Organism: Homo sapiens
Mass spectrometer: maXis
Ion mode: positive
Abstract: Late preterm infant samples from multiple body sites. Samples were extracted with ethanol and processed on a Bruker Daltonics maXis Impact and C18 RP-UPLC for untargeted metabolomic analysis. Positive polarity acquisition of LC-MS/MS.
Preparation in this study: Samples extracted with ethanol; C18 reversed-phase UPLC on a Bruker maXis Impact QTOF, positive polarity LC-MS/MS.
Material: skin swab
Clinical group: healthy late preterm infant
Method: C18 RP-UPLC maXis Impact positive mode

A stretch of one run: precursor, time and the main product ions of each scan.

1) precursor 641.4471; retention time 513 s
MZ: [133.088, 305.170, 337.105, 371.243, 389.261, 505.340, 638.433, 638.925, 639.423, 641.445]
RelativeIntensity: [10, 18, 9, 10, 15, 10, 11, 10, 17, 999]

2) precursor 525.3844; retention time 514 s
MZ: [211.098, 522.354, 522.609, 523.370, 523.607, 525.387]
RelativeIntensity: [55, 69, 95, 390, 54, 999]

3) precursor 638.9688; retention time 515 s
MZ: [117.093, 175.135, 233.173, 309.289, 389.256, 447.304, 505.342, 636.459, 637.386, 637.426]
RelativeIntensity: [981, 901, 530, 603, 597, 597, 890, 585, 816, 999]

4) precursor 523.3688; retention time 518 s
MZ: [521.356, 523.368]
RelativeIntensity: [383, 999]

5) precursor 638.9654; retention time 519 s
MZ: [115.078, 305.161, 353.194, 505.342, 621.424, 635.455, 637.334, 637.424]
RelativeIntensity: [802, 808, 534, 528, 732, 871, 712, 999]

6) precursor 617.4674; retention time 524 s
MZ: [317.177, 393.977, 413.985, 415.984, 455.995, 476.005, 477.996, 540.014, 558.027, 617.470]
RelativeIntensity: [115, 271, 143, 120, 145, 212, 440, 999, 317, 977]

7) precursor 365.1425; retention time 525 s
MZ: [105.071, 109.105, 133.102, 145.104, 173.138, 243.105, 365.143]
RelativeIntensity: [63, 120, 61, 109, 59, 99, 999]

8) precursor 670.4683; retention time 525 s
MZ: [117.093, 151.115, 175.135, 186.130, 505.342, 667.407, 667.524, 668.426, 668.515, 670.466]
RelativeIntensity: [7, 10, 11, 8, 7, 35, 43, 18, 23, 999]

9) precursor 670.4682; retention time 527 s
MZ: [117.094, 331.216, 447.298, 505.348, 667.413, 667.519, 667.915, 668.418, 668.489, 670.467]
RelativeIntensity: [15, 13, 11, 9, 12, 23, 8, 9, 12, 999]

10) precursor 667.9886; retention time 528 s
MZ: [117.090, 175.136, 186.132, 331.220, 389.262, 447.299, 505.336, 563.391, 664.480, 665.497]
RelativeIntensity: [447, 723, 345, 509, 427, 555, 631, 542, 615, 999]

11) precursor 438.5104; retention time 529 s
MZ: [423.335, 438.512]
RelativeIntensity: [35, 999]

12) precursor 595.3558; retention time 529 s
MZ: [123.119, 261.131, 537.272, 539.292, 592.431, 593.341, 593.419, 595.354]
RelativeIntensity: [55, 84, 86, 148, 68, 383, 89, 999]

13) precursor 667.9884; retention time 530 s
MZ: [117.092, 186.127, 351.130, 389.260, 447.292, 505.346, 664.484, 665.446, 665.509, 666.447]
RelativeIntensity: [589, 506, 333, 356, 293, 416, 603, 676, 999, 629]

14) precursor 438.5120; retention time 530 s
MZ: [437.350, 438.357, 438.433, 438.511]
RelativeIntensity: [330, 133, 39, 999]

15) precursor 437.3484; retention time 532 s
MZ: [135.082, 147.126, 213.131, 401.325, 419.339, 437.349]
RelativeIntensity: [15, 14, 20, 13, 33, 999]

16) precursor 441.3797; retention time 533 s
MZ: [135.120, 149.098, 233.194, 235.174, 287.241, 438.352, 438.511, 439.359, 439.515, 441.380]
RelativeIntensity: [38, 45, 41, 45, 83, 118, 183, 59, 105, 999]

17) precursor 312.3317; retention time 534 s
MZ: [88.079, 105.038, 116.974, 118.969, 126.966, 135.084, 139.993, 149.063, 312.333]
RelativeIntensity: [77, 200, 134, 107, 50, 64, 93, 999, 569]

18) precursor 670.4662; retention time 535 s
MZ: [197.010, 215.020, 407.204, 667.086, 667.423, 667.468, 667.517, 668.414, 668.541, 670.465]
RelativeIntensity: [56, 29, 29, 24, 75, 46, 48, 38, 31, 999]

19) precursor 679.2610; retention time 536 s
MZ: [117.093, 157.124, 175.131, 337.108, 338.114, 365.142, 366.143, 367.150, 677.420, 677.490]
RelativeIntensity: [29, 28, 26, 519, 98, 999, 247, 40, 37, 28]

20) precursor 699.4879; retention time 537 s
MZ: [175.135, 233.177, 311.297, 337.111, 349.189, 401.228, 563.386, 697.474, 699.486]
RelativeIntensity: [11, 14, 10, 12, 20, 14, 15, 45, 999]

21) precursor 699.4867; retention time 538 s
MZ: [117.093, 175.136, 337.110, 349.184, 459.335, 563.387, 621.438, 697.469, 697.541, 699.487]
RelativeIntensity: [13, 9, 9, 13, 8, 11, 10, 11, 7, 999]

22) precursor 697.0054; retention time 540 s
MZ: [117.092, 175.136, 186.126, 389.255, 447.301, 505.347, 563.388, 679.488, 693.478, 694.459]
RelativeIntensity: [999, 623, 808, 555, 795, 775, 623, 513, 645, 545]

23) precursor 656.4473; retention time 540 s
MZ: [115.077, 305.158, 337.113, 338.114, 339.116, 638.636, 653.439, 653.946, 654.435, 656.439]
RelativeIntensity: [149, 416, 505, 878, 374, 137, 305, 137, 308, 999]

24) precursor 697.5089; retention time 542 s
MZ: [117.092, 175.132, 331.215, 384.328, 389.251, 447.297, 505.346, 679.466, 694.458, 695.500]
RelativeIntensity: [738, 622, 547, 601, 755, 941, 700, 559, 999, 833]

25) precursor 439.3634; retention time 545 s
MZ: [137.134, 149.098, 177.167, 189.163, 233.158, 233.198, 287.241, 421.351, 437.351, 439.362]
RelativeIntensity: [36, 57, 35, 51, 30, 31, 43, 37, 47, 999]

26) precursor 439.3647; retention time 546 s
MZ: [135.119, 137.135, 147.120, 149.097, 233.153, 233.190, 287.239, 301.216, 421.360, 439.363]
RelativeIntensity: [56, 72, 67, 62, 82, 51, 124, 91, 72, 999]

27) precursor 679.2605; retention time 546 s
MZ: [117.093, 175.135, 337.110, 338.113, 365.141, 366.145, 381.391, 645.638, 646.640, 677.452]
RelativeIntensity: [34, 44, 492, 109, 999, 218, 137, 152, 56, 65]

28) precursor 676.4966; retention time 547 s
MZ: [117.093, 157.123, 175.135, 337.110, 338.113, 365.142, 366.146, 381.387, 645.646, 673.493]
RelativeIntensity: [37, 23, 21, 470, 46, 999, 112, 56, 46, 51]

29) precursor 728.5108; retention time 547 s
MZ: [117.093, 447.303, 724.980, 725.506, 725.838, 725.982, 726.170, 726.509, 726.847, 728.506]
RelativeIntensity: [32, 34, 161, 251, 278, 41, 185, 148, 29, 999]

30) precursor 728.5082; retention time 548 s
MZ: [157.105, 389.262, 447.297, 724.983, 725.501, 725.842, 725.992, 726.173, 726.506, 728.508]
RelativeIntensity: [21, 23, 21, 67, 130, 146, 20, 82, 44, 999]

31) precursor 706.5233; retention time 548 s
MZ: [87.046, 108.087, 117.094, 175.135, 365.142, 366.145, 702.967, 703.464, 703.535, 703.646]
RelativeIntensity: [88, 120, 113, 174, 999, 176, 192, 106, 179, 99]

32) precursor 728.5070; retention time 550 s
MZ: [117.092, 389.258, 447.301, 563.382, 724.974, 725.506, 725.835, 726.175, 726.509, 728.507]
RelativeIntensity: [15, 12, 12, 12, 18, 80, 73, 39, 39, 999]

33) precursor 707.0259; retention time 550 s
MZ: [87.047, 99.083, 108.088, 115.078, 117.092, 157.125, 175.135, 365.141, 366.144, 703.466]
RelativeIntensity: [139, 138, 237, 142, 286, 151, 244, 999, 252, 87]

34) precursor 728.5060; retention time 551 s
MZ: [117.093, 389.258, 447.301, 724.982, 725.503, 725.839, 726.177, 726.516, 726.850, 728.507]
RelativeIntensity: [12, 13, 12, 12, 39, 47, 28, 17, 13, 999]

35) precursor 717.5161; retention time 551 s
MZ: [117.093, 157.105, 175.134, 313.202, 389.258, 447.301, 505.345, 563.386, 621.431, 679.469]
RelativeIntensity: [999, 399, 546, 422, 811, 930, 801, 669, 504, 579]

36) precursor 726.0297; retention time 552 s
MZ: [157.104, 175.136, 389.256, 447.298, 505.344, 563.382, 679.474, 723.399, 724.407, 724.474]
RelativeIntensity: [544, 593, 583, 999, 836, 467, 467, 714, 702, 944]

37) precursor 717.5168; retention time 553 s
MZ: [117.093, 175.136, 186.127, 331.214, 389.257, 447.301, 505.342, 563.385, 621.427, 679.472]
RelativeIntensity: [729, 439, 325, 334, 820, 999, 576, 617, 503, 430]

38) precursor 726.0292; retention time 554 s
MZ: [157.105, 175.136, 337.109, 389.252, 447.299, 505.344, 563.385, 621.428, 723.401, 724.484]
RelativeIntensity: [336, 361, 999, 621, 745, 520, 383, 332, 319, 663]

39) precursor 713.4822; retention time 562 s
MZ: [108.088, 115.077, 175.135, 233.179, 337.107, 389.255, 447.297, 621.424, 711.445, 713.484]
RelativeIntensity: [94, 73, 60, 57, 86, 72, 69, 65, 155, 999]

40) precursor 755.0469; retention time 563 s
MZ: [117.093, 175.136, 186.127, 233.178, 389.257, 447.299, 505.341, 563.384, 621.425, 679.465]
RelativeIntensity: [522, 744, 619, 457, 775, 999, 898, 759, 831, 470]

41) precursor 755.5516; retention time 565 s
MZ: [117.094, 175.134, 215.149, 331.215, 389.256, 447.295, 505.341, 563.383, 621.432, 737.507]
RelativeIntensity: [586, 594, 559, 635, 928, 742, 999, 947, 805, 550]

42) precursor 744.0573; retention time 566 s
MZ: [115.077, 117.093, 175.135, 389.256, 447.299, 505.343, 563.384, 621.424, 679.470, 737.511]
RelativeIntensity: [524, 811, 626, 824, 999, 739, 698, 657, 548, 439]

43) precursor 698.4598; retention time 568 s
MZ: [200.121, 337.108, 384.340, 675.465, 675.948, 676.961, 698.457]
RelativeIntensity: [34, 38, 71, 55, 38, 43, 999]

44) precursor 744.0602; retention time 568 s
MZ: [115.078, 117.092, 389.257, 445.282, 447.297, 505.341, 563.384, 621.425, 679.469, 742.504]
RelativeIntensity: [351, 667, 606, 439, 737, 607, 588, 563, 442, 999]

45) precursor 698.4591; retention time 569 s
MZ: [319.215, 337.112, 591.372, 675.460, 675.949, 698.459]
RelativeIntensity: [44, 60, 38, 43, 95, 999]

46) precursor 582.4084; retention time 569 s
MZ: [558.026, 579.355, 580.358, 582.409]
RelativeIntensity: [46, 132, 79, 999]

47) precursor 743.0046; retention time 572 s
MZ: [115.076, 233.180, 389.252, 445.283, 505.342, 621.429, 679.466, 737.504, 741.501, 743.005]
RelativeIntensity: [165, 70, 74, 85, 84, 78, 80, 58, 93, 999]

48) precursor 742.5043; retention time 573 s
MZ: [115.076, 117.092, 175.137, 313.203, 389.258, 447.300, 503.324, 505.352, 563.386, 742.504]
RelativeIntensity: [85, 45, 49, 52, 50, 71, 63, 75, 59, 999]

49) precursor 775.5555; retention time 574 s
MZ: [117.093, 175.135, 233.177, 389.255, 447.298, 505.339, 563.385, 621.426, 679.467, 737.509]
RelativeIntensity: [999, 614, 426, 841, 936, 883, 805, 748, 608, 416]

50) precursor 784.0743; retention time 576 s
MZ: [117.091, 233.177, 389.251, 447.296, 505.340, 506.337, 563.385, 621.422, 679.466, 737.518]
RelativeIntensity: [561, 507, 449, 924, 999, 331, 630, 736, 338, 361]

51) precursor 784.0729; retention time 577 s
MZ: [117.093, 157.105, 186.125, 389.255, 447.304, 505.340, 563.383, 564.388, 621.423, 679.473]
RelativeIntensity: [815, 582, 550, 706, 999, 993, 819, 486, 469, 627]

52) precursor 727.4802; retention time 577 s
MZ: [108.088, 115.078, 117.092, 157.106, 175.132, 186.126, 447.295, 725.502, 725.835, 727.477]
RelativeIntensity: [91, 37, 39, 60, 53, 39, 41, 238, 260, 999]

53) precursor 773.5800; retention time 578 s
MZ: [115.077, 117.092, 175.135, 389.255, 447.298, 505.342, 563.381, 621.425, 679.467, 737.508]
RelativeIntensity: [555, 644, 594, 919, 999, 994, 765, 776, 657, 392]

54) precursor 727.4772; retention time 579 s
MZ: [87.046, 108.089, 117.091, 166.133, 186.126, 704.475, 725.504, 725.839, 727.479]
RelativeIntensity: [55, 80, 63, 44, 80, 53, 211, 330, 999]

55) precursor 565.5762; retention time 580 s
MZ: [281.299, 282.282, 283.285, 299.308, 309.333, 310.316, 311.317, 327.339, 563.373, 565.572]
RelativeIntensity: [214, 965, 164, 403, 199, 999, 220, 273, 124, 134]

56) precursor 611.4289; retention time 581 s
MZ: [423.369, 424.370, 609.381, 611.431]
RelativeIntensity: [100, 39, 40, 999]

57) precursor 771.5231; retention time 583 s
MZ: [115.077, 117.092, 157.109, 157.122, 387.239, 447.295, 505.338, 563.388, 621.426, 771.523]
RelativeIntensity: [132, 110, 101, 145, 114, 101, 138, 99, 99, 999]

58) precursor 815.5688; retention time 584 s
MZ: [186.125, 337.108, 389.262, 447.296, 505.343, 506.356, 563.382, 679.473, 737.503, 815.566]
RelativeIntensity: [13, 25, 21, 24, 16, 9, 11, 21, 10, 999]

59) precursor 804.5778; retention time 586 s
MZ: [117.093, 175.135, 186.125, 389.254, 447.297, 505.340, 563.384, 621.425, 679.470, 737.510]
RelativeIntensity: [699, 613, 636, 822, 999, 683, 762, 677, 523, 545]

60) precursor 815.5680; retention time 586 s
MZ: [117.092, 157.106, 186.126, 337.109, 389.259, 447.299, 505.339, 563.380, 737.511, 815.569]
RelativeIntensity: [14, 12, 11, 13, 14, 20, 16, 13, 11, 999]

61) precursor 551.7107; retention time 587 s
MZ: [174.074, 175.072, 203.098, 232.122, 233.113, 247.051, 249.061, 282.279, 549.361, 551.710]
RelativeIntensity: [70, 52, 65, 77, 46, 76, 96, 64, 46, 999]

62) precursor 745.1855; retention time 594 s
MZ: [232.113, 380.756, 525.350, 745.184]
RelativeIntensity: [45, 45, 47, 999]

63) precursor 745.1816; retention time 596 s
MZ: [117.096, 291.230, 563.378, 745.184]
RelativeIntensity: [47, 38, 40, 999]

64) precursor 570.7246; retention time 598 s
MZ: [174.079, 175.074, 203.090, 371.237, 447.294, 505.342, 563.384, 570.724]
RelativeIntensity: [32, 54, 47, 31, 29, 25, 25, 999]

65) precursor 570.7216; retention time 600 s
MZ: [155.080, 174.074, 175.068, 203.091, 232.118, 233.113, 447.290, 481.219, 505.344, 570.724]
RelativeIntensity: [19, 30, 17, 26, 45, 20, 17, 17, 19, 999]

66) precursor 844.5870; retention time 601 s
MZ: [117.091, 157.107, 337.108, 447.294, 505.340, 563.385, 621.420, 737.508, 795.555, 844.589]
RelativeIntensity: [21, 23, 17, 17, 25, 13, 13, 19, 13, 999]

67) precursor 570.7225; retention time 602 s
MZ: [174.076, 175.071, 203.095, 204.094, 209.034, 249.066, 307.096, 423.193, 563.386, 570.722]
RelativeIntensity: [33, 24, 26, 19, 18, 40, 22, 19, 22, 999]

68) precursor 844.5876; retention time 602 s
MZ: [157.103, 337.107, 447.292, 505.334, 563.376, 621.421, 679.458, 737.509, 843.080, 844.587]
RelativeIntensity: [13, 12, 15, 16, 19, 18, 13, 14, 13, 999]

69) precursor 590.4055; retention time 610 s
MZ: [174.072, 203.094, 232.116, 233.109, 389.251, 447.303, 505.339, 590.405]
RelativeIntensity: [19, 19, 27, 13, 29, 18, 19, 999]

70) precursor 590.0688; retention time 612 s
MZ: [155.082, 174.074, 175.068, 203.094, 209.036, 232.115, 447.292, 481.229, 525.346, 590.070]
RelativeIntensity: [18, 19, 12, 20, 14, 32, 19, 12, 11, 999]

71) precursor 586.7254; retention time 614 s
MZ: [155.080, 174.073, 203.095, 232.115, 380.249, 389.253, 390.252, 409.272, 438.789, 447.300]
RelativeIntensity: [509, 589, 422, 609, 495, 749, 460, 467, 562, 999]

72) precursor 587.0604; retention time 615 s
MZ: [155.079, 174.074, 175.071, 203.094, 204.091, 232.115, 233.114, 261.134, 389.254, 558.023]
RelativeIntensity: [422, 558, 624, 999, 583, 744, 444, 489, 879, 753]

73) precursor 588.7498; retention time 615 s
MZ: [155.077, 174.071, 175.072, 203.097, 232.116, 249.064, 261.139, 447.294, 558.022, 563.382]
RelativeIntensity: [599, 437, 342, 999, 425, 325, 757, 325, 674, 385]

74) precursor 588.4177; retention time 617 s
MZ: [155.079, 174.073, 175.073, 203.096, 233.110, 249.065, 380.245, 475.987, 558.021, 586.048]
RelativeIntensity: [305, 480, 374, 581, 352, 389, 287, 327, 999, 476]

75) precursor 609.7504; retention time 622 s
MZ: [117.094, 174.073, 232.118, 389.256, 409.769, 429.287, 447.289, 505.336, 608.072, 609.751]
RelativeIntensity: [14, 14, 20, 23, 13, 14, 15, 16, 18, 999]

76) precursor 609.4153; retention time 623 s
MZ: [117.091, 174.072, 203.094, 380.246, 409.265, 438.287, 447.295, 496.334, 505.343, 609.417]
RelativeIntensity: [14, 23, 18, 14, 14, 20, 15, 13, 27, 999]

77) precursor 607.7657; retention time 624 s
MZ: [155.080, 174.071, 203.093, 232.117, 261.135, 380.246, 389.255, 447.294, 505.338, 563.375]
RelativeIntensity: [999, 806, 631, 668, 750, 560, 487, 473, 594, 441]

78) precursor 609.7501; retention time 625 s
MZ: [155.081, 203.093, 204.089, 233.111, 380.249, 389.253, 447.296, 467.312, 505.338, 609.750]
RelativeIntensity: [12, 16, 19, 13, 13, 13, 20, 20, 16, 999]

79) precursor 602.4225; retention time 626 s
MZ: [117.092, 351.226, 380.248, 389.254, 409.269, 438.291, 447.297, 467.313, 496.332, 505.336]
RelativeIntensity: [435, 430, 638, 699, 999, 930, 987, 793, 455, 540]

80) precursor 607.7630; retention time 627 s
MZ: [155.081, 174.073, 203.096, 204.094, 232.119, 389.251, 409.273, 447.294, 467.310, 505.336]
RelativeIntensity: [480, 929, 978, 494, 601, 722, 582, 999, 545, 498]

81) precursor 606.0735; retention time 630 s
MZ: [117.092, 203.091, 389.258, 409.273, 409.768, 438.289, 447.297, 496.838, 525.350, 563.373]
RelativeIntensity: [574, 512, 507, 552, 532, 509, 999, 441, 448, 448]

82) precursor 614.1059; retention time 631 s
MZ: [108.087, 115.076, 117.093, 157.125, 175.133, 389.253, 447.300, 610.421, 610.747, 611.393]
RelativeIntensity: [226, 231, 292, 240, 292, 219, 321, 592, 999, 255]

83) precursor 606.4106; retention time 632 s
MZ: [115.075, 117.092, 174.075, 232.115, 249.068, 380.249, 389.255, 438.793, 447.291, 603.416]
RelativeIntensity: [366, 980, 999, 538, 741, 340, 487, 458, 763, 465]

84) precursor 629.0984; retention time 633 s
MZ: [117.092, 174.072, 186.123, 286.886, 496.841, 505.340, 621.433, 625.398, 626.035, 629.099]
RelativeIntensity: [46, 21, 21, 27, 29, 22, 24, 30, 21, 999]

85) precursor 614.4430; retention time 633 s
MZ: [87.042, 108.086, 115.077, 117.092, 137.108, 175.134, 445.281, 447.286, 505.334, 611.407]
RelativeIntensity: [570, 958, 570, 999, 688, 702, 556, 650, 664, 685]

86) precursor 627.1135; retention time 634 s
MZ: [203.088, 232.114, 447.293, 480.002, 542.013, 563.380, 623.031, 624.035, 624.380, 625.038]
RelativeIntensity: [49, 34, 42, 41, 91, 42, 106, 999, 45, 115]

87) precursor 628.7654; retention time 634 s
MZ: [175.133, 232.112, 380.252, 389.257, 409.271, 447.290, 467.820, 505.332, 621.424, 628.762]
RelativeIntensity: [24, 16, 17, 20, 17, 28, 18, 19, 20, 999]

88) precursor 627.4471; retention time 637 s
MZ: [203.095, 232.112, 389.254, 438.291, 447.294, 505.337, 563.384, 621.428, 624.038, 625.041]
RelativeIntensity: [135, 139, 154, 111, 144, 126, 117, 116, 999, 153]

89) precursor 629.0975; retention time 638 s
MZ: [117.091, 380.248, 389.253, 438.293, 447.297, 467.312, 505.339, 563.376, 621.418, 629.098]
RelativeIntensity: [14, 15, 28, 21, 24, 15, 14, 21, 14, 999]

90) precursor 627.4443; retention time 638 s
MZ: [203.094, 232.114, 447.294, 467.816, 496.334, 505.340, 563.382, 621.419, 624.037, 625.038]
RelativeIntensity: [186, 212, 251, 166, 219, 220, 174, 255, 999, 191]

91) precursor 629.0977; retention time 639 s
MZ: [313.202, 389.256, 409.271, 438.292, 447.296, 467.314, 505.337, 563.378, 621.424, 629.098]
RelativeIntensity: [15, 19, 26, 18, 28, 15, 19, 19, 22, 999]

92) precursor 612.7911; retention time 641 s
MZ: [108.087, 117.093, 137.109, 157.123, 166.129, 175.134, 389.256, 447.296, 505.342, 563.384]
RelativeIntensity: [999, 681, 352, 378, 280, 485, 433, 455, 454, 341]

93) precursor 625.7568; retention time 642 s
MZ: [393.971, 475.996, 477.992, 540.010, 541.011, 558.020, 559.025, 622.033, 623.036, 624.039]
RelativeIntensity: [49, 39, 53, 152, 76, 45, 40, 892, 999, 185]

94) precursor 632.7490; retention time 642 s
MZ: [286.886, 288.884, 505.345, 563.386, 628.767, 629.096, 629.433, 629.767, 630.103, 630.436]
RelativeIntensity: [22, 25, 18, 22, 70, 560, 999, 591, 253, 70]

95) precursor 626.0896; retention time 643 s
MZ: [389.251, 447.295, 478.998, 540.010, 541.013, 559.025, 622.036, 623.035, 623.386, 624.036]
RelativeIntensity: [21, 24, 30, 24, 71, 29, 113, 999, 33, 193]

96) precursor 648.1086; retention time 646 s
MZ: [175.133, 203.087, 337.105, 338.109, 438.301, 447.297, 467.810, 505.337, 621.425, 648.109]
RelativeIntensity: [37, 37, 526, 72, 36, 56, 31, 70, 47, 999]

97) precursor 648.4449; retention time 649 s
MZ: [337.107, 338.111, 409.271, 438.292, 447.295, 467.310, 505.339, 563.377, 621.420, 648.443]
RelativeIntensity: [188, 33, 32, 21, 21, 26, 28, 24, 29, 999]

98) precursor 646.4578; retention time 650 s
MZ: [117.092, 337.107, 409.271, 409.768, 438.290, 447.294, 467.310, 505.335, 563.381, 621.429]
RelativeIntensity: [459, 999, 556, 488, 909, 883, 562, 604, 727, 453]

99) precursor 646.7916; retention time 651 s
MZ: [337.106, 389.251, 409.270, 438.290, 447.298, 467.308, 496.329, 505.337, 563.379, 621.420]
RelativeIntensity: [999, 653, 461, 586, 572, 421, 484, 484, 437, 435]

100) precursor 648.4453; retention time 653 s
MZ: [337.107, 371.246, 380.244, 389.255, 409.269, 447.292, 505.337, 563.380, 621.420, 648.444]
RelativeIntensity: [70, 18, 24, 19, 23, 32, 21, 21, 24, 999]

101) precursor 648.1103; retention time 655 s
MZ: [337.106, 380.247, 389.254, 438.291, 447.296, 467.312, 505.336, 563.383, 621.423, 648.110]
RelativeIntensity: [54, 25, 30, 37, 38, 24, 24, 25, 33, 999]

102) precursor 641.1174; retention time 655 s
MZ: [117.091, 380.246, 389.254, 409.269, 409.770, 438.290, 447.295, 467.313, 496.330, 505.340]
RelativeIntensity: [606, 873, 715, 840, 594, 880, 999, 759, 616, 648]

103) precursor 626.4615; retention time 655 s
MZ: [117.091, 456.987, 478.994, 541.011, 542.015, 559.021, 622.035, 623.035, 623.379, 624.038]
RelativeIntensity: [48, 19, 37, 101, 19, 40, 44, 999, 43, 237]

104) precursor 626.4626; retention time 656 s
MZ: [87.047, 115.077, 117.092, 175.134, 478.995, 541.013, 559.024, 623.034, 623.380, 624.037]
RelativeIntensity: [31, 24, 65, 38, 30, 101, 31, 999, 44, 286]

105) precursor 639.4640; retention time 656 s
MZ: [380.247, 389.251, 409.271, 409.770, 438.289, 438.790, 447.295, 467.312, 496.334, 505.336]
RelativeIntensity: [732, 525, 693, 469, 999, 508, 795, 826, 614, 542]

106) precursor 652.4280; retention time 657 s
MZ: [337.105, 338.111, 447.291, 621.422, 648.110, 648.442, 648.780, 649.114, 649.450, 649.780]
RelativeIntensity: [547, 76, 38, 48, 41, 153, 999, 899, 355, 127]

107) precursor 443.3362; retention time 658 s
MZ: [333.108, 389.181, 399.238, 441.321, 441.425, 443.337]
RelativeIntensity: [54, 57, 62, 106, 49, 999]

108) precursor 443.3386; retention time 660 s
MZ: [115.966, 177.032, 315.095, 399.239, 441.325, 443.336]
RelativeIntensity: [53, 49, 51, 93, 81, 999]

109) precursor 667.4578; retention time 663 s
MZ: [186.127, 389.248, 409.272, 438.288, 438.793, 447.298, 496.333, 563.380, 621.418, 667.456]
RelativeIntensity: [28, 27, 26, 31, 37, 32, 28, 29, 32, 999]

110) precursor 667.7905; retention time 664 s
MZ: [380.248, 389.252, 409.270, 438.290, 447.297, 467.315, 505.334, 563.382, 621.422, 667.791]
RelativeIntensity: [35, 25, 46, 40, 30, 51, 36, 27, 27, 999]

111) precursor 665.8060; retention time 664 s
MZ: [175.132, 380.243, 409.271, 438.286, 438.791, 447.291, 467.307, 496.331, 563.378, 621.425]
RelativeIntensity: [502, 548, 625, 731, 490, 999, 667, 493, 520, 953]

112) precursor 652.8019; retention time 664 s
MZ: [108.086, 115.077, 175.135, 337.107, 338.106, 389.253, 447.300, 505.341, 563.380, 649.443]
RelativeIntensity: [121, 106, 86, 999, 189, 93, 85, 89, 124, 138]

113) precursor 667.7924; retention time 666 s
MZ: [380.250, 389.255, 409.266, 438.289, 447.293, 467.813, 505.341, 563.377, 621.425, 667.792]
RelativeIntensity: [39, 34, 36, 29, 49, 31, 35, 31, 47, 999]

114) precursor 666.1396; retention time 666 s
MZ: [351.226, 380.247, 389.255, 409.272, 438.291, 447.301, 467.306, 496.333, 505.332, 621.423]
RelativeIntensity: [532, 773, 704, 901, 834, 999, 668, 857, 732, 828]

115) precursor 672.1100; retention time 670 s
MZ: [174.071, 204.092, 249.064, 261.137, 286.889, 668.125, 668.458, 668.794, 669.126, 669.446]
RelativeIntensity: [75, 47, 49, 64, 74, 133, 999, 589, 262, 64]

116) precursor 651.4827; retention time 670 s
MZ: [108.086, 117.090, 137.105, 157.124, 175.133, 233.178, 337.107, 389.254, 648.443, 648.776]
RelativeIntensity: [285, 220, 210, 180, 266, 221, 999, 166, 365, 214]

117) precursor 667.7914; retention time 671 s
MZ: [380.250, 389.253, 409.267, 438.288, 447.294, 467.309, 496.334, 505.337, 621.421, 667.791]
RelativeIntensity: [27, 36, 32, 29, 36, 29, 25, 30, 35, 999]

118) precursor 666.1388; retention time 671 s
MZ: [175.133, 380.249, 409.267, 438.290, 447.296, 467.314, 496.332, 505.334, 563.378, 621.423]
RelativeIntensity: [519, 595, 684, 490, 999, 585, 536, 551, 566, 542]
